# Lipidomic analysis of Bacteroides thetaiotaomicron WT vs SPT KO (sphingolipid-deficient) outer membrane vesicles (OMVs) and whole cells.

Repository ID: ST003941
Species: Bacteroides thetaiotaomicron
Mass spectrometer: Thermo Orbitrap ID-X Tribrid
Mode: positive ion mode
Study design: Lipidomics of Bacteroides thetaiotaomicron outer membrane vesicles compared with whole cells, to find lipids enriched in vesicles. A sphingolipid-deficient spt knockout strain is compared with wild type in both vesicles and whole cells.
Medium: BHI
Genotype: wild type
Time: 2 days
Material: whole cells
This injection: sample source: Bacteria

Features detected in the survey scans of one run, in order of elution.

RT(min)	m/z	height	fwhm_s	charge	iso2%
8.55	1347.041	7.8e4	2	-	-
8.55	473.399	6.8e4	2	-	-
8.55	588.520	6.6e4	3	-	-
8.55	585.520	4.3e5	4	1	7
8.55	679.407	3.8e5	4	1	13
8.55	797.382	1.2e5	5	-	-
8.55	628.410	7.2e4	5	-	-
8.56	962.802	1.8e5	4	-	-
8.56	477.369	8.2e4	7	-	-
8.56	806.570	6.9e4	3	-	-
8.56	550.427	6.5e4	7	-	-
8.57	648.497	1.8e5	7	1	-
8.59	1063.856	2.8e5	3	1	-
8.59	1130.988	6.6e4	2	1	-
8.60	618.510	3.5e5	3	1	10
8.60	969.764	2.4e5	9	1	-
8.60	758.570	1.0e5	3	1	-
8.60	599.465	8.5e4	4	1	-
8.60	604.528	6.8e4	4	1	-
8.60	594.510	6.8e4	3	1	-
8.60	1149.924	6.5e4	5	1	-
8.61	738.505	8.1e4	3	1	-
8.61	1101.801	9.3e4	8	1	-
8.63	667.562	7.9e4	5	1	-
8.63	665.583	1.6e5	3	1	-
8.65	586.439	1.1e5	3	1	-
8.65	582.509	3.4e5	6	1	11
8.65	606.509	2.6e5	3	1	-
8.65	1113.924	7.4e4	4	1	-
8.66	457.272	9.7e4	7	-	-
8.66	455.313	1.8e5	7	-	-
8.66	736.487	1.2e5	3	1	-
8.66	454.867	9.2e4	7	-	-
8.67	714.505	3.3e5	5	1	-
8.67	798.457	1.6e5	6	1	-
8.67	730.470	1.5e5	5	1	-
8.67	282.204	1.4e5	12	-	-
8.67	452.870	1.1e5	6	-	-
8.67	551.504	8.0e4	5	1	-
8.68	1101.925	1.7e5	3	1	-
